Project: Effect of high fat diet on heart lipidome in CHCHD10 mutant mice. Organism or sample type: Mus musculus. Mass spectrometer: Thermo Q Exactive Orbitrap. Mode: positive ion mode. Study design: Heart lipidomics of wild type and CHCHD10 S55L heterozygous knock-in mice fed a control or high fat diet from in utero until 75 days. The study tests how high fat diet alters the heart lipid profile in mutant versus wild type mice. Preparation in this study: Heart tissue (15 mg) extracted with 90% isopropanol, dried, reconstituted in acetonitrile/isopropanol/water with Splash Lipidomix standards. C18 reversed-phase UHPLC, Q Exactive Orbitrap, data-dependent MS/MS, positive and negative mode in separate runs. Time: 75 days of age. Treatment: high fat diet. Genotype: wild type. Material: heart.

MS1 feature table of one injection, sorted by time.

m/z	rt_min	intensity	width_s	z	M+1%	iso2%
416.374	0.11	6.2e5	8	1	22	-
608.089	1.81	4.1e5	7	-	-	-
786.164	1.83	1.7e6	7	1	36	9
276.191	1.83	8.8e5	6	-	-	-
487.116	1.83	6.9e5	7	1	21	-
892.289	1.83	3.5e5	4	-	-	-
697.099	1.85	5.5e6	4	1	21	6
696.116	1.85	4.2e6	5	-	-	-
399.144	1.85	3.2e6	5	1	16	-
489.114	1.85	2.7e6	7	1	18	3
343.234	1.85	1.7e6	6	1	19	-
301.152	1.85	1.4e6	5	-	-	-
308.091	1.85	1.2e6	15	-	-	-
305.047	1.85	1.0e6	6	-	-	-
369.249	1.85	9.8e5	7	1	18	-
338.030	1.85	9.1e5	6	-	-	-
584.205	1.85	8.8e5	5	-	-	-
719.081	1.85	7.6e5	6	-	-	-
425.115	1.85	4.1e5	4	-	-	-
718.098	1.85	4.1e5	5	-	-	-
388.342	1.85	3.8e5	55	1	20	-
340.223	1.85	3.8e5	5	-	-	-
735.050	1.85	3.5e5	5	-	-	-
258.110	1.87	3.8e6	5	-	-	-
282.119	1.87	1.1e6	5	-	-	-
364.065	1.87	8.3e5	7	-	-	-
369.213	1.87	8.0e5	6	-	-	-
261.144	1.87	4.8e5	6	-	-	-
385.128	1.87	4.2e5	6	-	-	-
296.066	1.89	6.1e6	5	-	-	-
262.128	1.89	2.6e6	16	1	16	-
284.137	1.89	2.2e6	5	-	-	-
280.092	1.89	8.9e5	7	-	-	-
300.084	1.89	5.1e5	17	-	-	-
268.163	1.89	4.0e5	8	-	-	-
409.271	1.89	3.4e5	12	-	-	-
371.036	1.91	2.9e6	9	1	12	-
265.111	1.91	2.6e6	9	1	9	-
370.052	1.91	2.2e6	7	1	15	-
408.992	1.91	1.6e6	6	-	-	-
408.008	1.91	1.3e6	6	-	-	-
423.981	1.91	8.6e5	7	-	-	-
393.018	1.91	6.0e5	6	-	-	-
446.947	1.91	4.7e5	6	-	-	-
392.034	1.91	4.6e5	8	-	-	-
298.063	1.91	3.7e5	5	-	-	-
387.010	1.93	4.2e6	10	1	10	7
386.026	1.93	2.4e6	9	1	11	6
424.965	1.93	1.1e6	8	-	-	-
265.212	1.93	7.9e5	5	-	-	-
274.873	1.93	7.9e5	5	-	-	-
307.222	1.93	6.8e5	6	-	-	-
286.105	1.93	6.6e5	7	-	-	-
323.217	1.93	6.1e5	6	-	-	-
258.899	1.93	5.3e5	5	-	-	-
397.059	1.93	3.6e5	8	-	-	-
345.066	1.93	3.4e5	3	-	-	-
332.254	1.95	4.5e6	6	1	19	-
267.110	1.95	4.0e6	7	1	10	-
448.098	1.95	1.7e6	6	-	-	-
354.985	1.95	1.7e6	6	-	-	-
369.984	1.95	1.5e6	6	-	-	-
339.011	1.95	1.1e6	6	-	-	-
370.958	1.95	9.8e5	7	-	-	-
365.228	1.95	9.6e5	6	-	-	-
390.259	1.95	9.5e5	6	1	23	-
354.010	1.95	8.9e5	6	-	-	-
323.084	1.95	8.7e5	6	-	-	-
285.895	1.95	8.7e5	7	-	-	-
432.171	1.95	8.6e5	7	-	-	-
337.908	1.95	8.4e5	5	-	-	-
406.888	1.95	8.2e5	6	-	-	-
269.921	1.95	7.9e5	6	-	-	-
534.007	1.95	7.8e5	6	-	-	-
432.124	1.95	7.3e5	5	-	-	-
464.072	1.95	6.7e5	3	-	-	-
353.882	1.95	6.7e5	6	-	-	-
569.859	1.95	6.5e5	5	-	-	-
549.980	1.95	5.8e5	8	-	-	-
416.917	1.95	5.2e5	6	-	-	-
251.136	1.95	5.2e5	7	-	-	-
571.962	1.95	5.0e5	5	-	-	-
259.892	1.95	4.4e5	6	-	-	-
407.238	1.95	4.1e5	6	-	-	-
275.866	1.95	4.0e5	5	-	-	-
346.047	1.95	3.9e5	9	-	-	-
533.022	1.95	3.7e5	6	-	-	-
364.904	1.97	7.4e6	6	1	6	27
511.900	1.97	4.7e6	6	1	9	31
495.926	1.97	3.7e6	6	-	-	-
332.956	1.97	3.7e6	6	-	-	-
473.944	1.97	2.9e6	6	1	13	20
317.029	1.97	2.5e6	6	-	-	-
285.128	1.97	2.4e6	7	-	-	-
527.874	1.97	1.9e6	6	-	-	-
489.918	1.97	1.9e6	6	-	-	-
457.970	1.97	1.8e6	6	-	-	-
658.897	1.97	1.8e6	6	-	-	-
333.003	1.97	1.7e6	7	-	-	-
674.871	1.97	1.6e6	6	-	-	-
